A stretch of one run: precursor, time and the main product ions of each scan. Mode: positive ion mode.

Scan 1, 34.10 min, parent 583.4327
Mass	Abundance
101.0710	165
187.0733	265
284.2397	171
301.2144	153
306.2795	432
345.1910	155
419.2249	184
483.3446	321
498.3672	370
583.4342	999

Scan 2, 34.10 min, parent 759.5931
Mass	Abundance
221.0854	115
239.0951	118
281.0522	221
299.0621	529
300.0635	148
355.0713	169
359.0295	260
415.0364	161
429.0899	133
759.5965	999

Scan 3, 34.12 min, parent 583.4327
Mass	Abundance
187.0733	205
280.3006	100
306.2781	259
419.2274	93
483.3452	350
484.3496	128
498.3676	306
499.3715	168
555.4406	162
583.4343	999

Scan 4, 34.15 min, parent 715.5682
Mass	Abundance
101.0717	25
115.1128	47
117.0909	25
173.1555	24
301.2139	25
323.1958	23
577.4455	23
583.4287	26
644.5322	24
715.5714	999

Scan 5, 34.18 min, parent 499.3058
Mass	Abundance
90.9763	295
226.9520	172
329.2122	291
340.3586	176
381.4294	194
457.3502	219
459.3654	270
497.3812	213
497.3998	249
499.3073	999

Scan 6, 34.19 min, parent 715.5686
Mass	Abundance
59.0495	21
90.9760	19
115.1111	25
173.1536	14
500.3098	14
513.3810	14
644.5304	17
645.5317	15
647.5310	17
715.5704	999

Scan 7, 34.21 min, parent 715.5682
Mass	Abundance
71.0849	21
81.0316	18
115.1113	18
117.0922	15
226.9527	23
233.1778	14
323.1952	15
583.4409	25
644.5291	17
715.5701	999

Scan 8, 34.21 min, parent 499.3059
Mass	Abundance
90.9767	240
101.0719	244
158.9637	192
226.9508	213
329.2126	262
340.3590	256
434.3780	199
461.3796	270
497.3763	426
499.3070	999

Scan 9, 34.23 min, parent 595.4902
Mass	Abundance
101.0718	39
211.0877	69
369.1333	53
429.1552	241
431.1534	128
433.2396	44
592.5813	51
593.5110	43
593.5794	46
595.4924	999

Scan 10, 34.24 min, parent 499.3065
Mass	Abundance
78.9771	266
90.9765	523
101.0714	484
158.9644	280
226.9512	302
256.2255	315
329.2129	708
459.3626	421
497.3973	280
499.3063	999

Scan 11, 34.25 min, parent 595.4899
Mass	Abundance
101.0706	32
226.9505	38
229.1999	33
361.1852	68
369.1329	38
429.1573	151
431.1546	78
529.3748	33
593.5854	39
595.4915	999

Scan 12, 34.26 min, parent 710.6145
Mass	Abundance
59.0493	320
71.0856	739
85.1007	999
99.1173	421
117.0915	287
127.1489	324
253.2910	329
369.3750	485
643.5283	880
644.5335	252

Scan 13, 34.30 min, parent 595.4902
Mass	Abundance
89.0606	18
101.0713	27
226.9544	17
307.2645	16
361.1837	55
369.1365	17
429.1555	76
431.1513	19
549.3765	17
595.4920	999

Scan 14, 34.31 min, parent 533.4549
Mass	Abundance
214.8902	195
216.9239	320
248.8961	363
263.1657	461
312.8405	381
361.1831	316
362.1877	383
363.1819	339
531.3878	308
533.4554	999

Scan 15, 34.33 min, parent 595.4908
Mass	Abundance
101.0714	26
211.0869	25
229.1990	17
260.9668	20
307.2638	17
361.1824	17
369.1346	14
429.1578	37
592.5845	15
595.4919	999

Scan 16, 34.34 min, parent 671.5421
Mass	Abundance
90.9766	16
237.1467	101
238.1512	17
439.3837	18
453.3589	23
461.3593	17
475.3385	50
476.3445	21
533.3860	21
671.5440	999

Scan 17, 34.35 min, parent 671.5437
Mass	Abundance
101.0712	16
197.1530	14
237.1462	64
283.2635	12
453.3564	36
475.3407	64
476.3412	14
533.3815	13
605.4520	13
671.5443	999

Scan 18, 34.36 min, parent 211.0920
Mass	Abundance
169.0763	303
185.0713	56
192.0688	55
193.0764	999
194.0795	156

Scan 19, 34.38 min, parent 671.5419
Mass	Abundance
71.0852	13
90.9765	8
101.0726	15
237.1462	59
439.3785	19
453.3597	24
475.3410	65
533.3831	8
607.4918	8
671.5443	999

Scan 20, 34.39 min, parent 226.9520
Mass	Abundance
64.9768	76
90.9767	999
91.9789	50
116.9741	89
117.9791	202
119.9750	140
127.9743	61

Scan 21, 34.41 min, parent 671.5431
Mass	Abundance
85.1011	10
101.0707	10
211.0878	15
237.1463	69
439.3785	18
440.3781	11
453.3571	11
475.3408	57
533.3845	13
671.5446	999

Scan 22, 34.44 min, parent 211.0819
Mass	Abundance
169.0764	300
170.0796	45
185.0711	54
192.0687	48
193.0763	999
194.0797	127

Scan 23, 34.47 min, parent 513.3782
Mass	Abundance
90.9760	56
101.0713	141
344.1817	167
345.1892	623
346.1967	64
347.1852	77
392.3340	84
393.3365	48
475.3893	45
513.3784	999

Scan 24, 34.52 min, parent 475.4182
Mass	Abundance
77.0056	325
217.1669	79
218.1641	88
263.2062	84
289.2197	302
307.2314	999
308.2349	159
309.2262	83
473.3461	472
475.4152	165

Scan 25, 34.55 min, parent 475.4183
Mass	Abundance
77.0066	169
90.9765	112
217.1632	270
263.2032	90
289.2202	273
307.2310	999
308.2339	161
473.3459	280
473.3846	75
475.4135	127

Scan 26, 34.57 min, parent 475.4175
Mass	Abundance
77.0054	198
217.1623	276
245.1950	98
263.2034	179
289.2198	210
307.2313	999
308.2341	199
309.2286	102
473.3460	261
475.4138	131

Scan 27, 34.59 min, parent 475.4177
Mass	Abundance
71.0857	117
77.0056	221
217.1631	288
245.1940	143
289.2204	346
307.2304	999
308.2350	306
392.3319	105
473.3460	246
475.4178	151

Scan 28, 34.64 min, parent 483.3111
Mass	Abundance
101.0706	187
159.0094	557
213.0116	192
397.2756	275
441.2979	245
447.2902	260
480.4508	999
481.2564	140
481.4491	296
483.3120	310

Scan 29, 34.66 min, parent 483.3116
Mass	Abundance
90.9774	232
159.0097	999
397.2748	400
398.2805	243
439.3963	129
441.3023	111
445.3490	150
480.4499	618
481.3502	136
483.3119	268

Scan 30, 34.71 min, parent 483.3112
Mass	Abundance
101.0715	461
109.0269	103
159.0091	999
347.2918	158
397.2756	555
441.2992	152
443.3314	100
480.4500	628
481.4517	90
483.3149	226

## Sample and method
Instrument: maXis
Run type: blank
Project: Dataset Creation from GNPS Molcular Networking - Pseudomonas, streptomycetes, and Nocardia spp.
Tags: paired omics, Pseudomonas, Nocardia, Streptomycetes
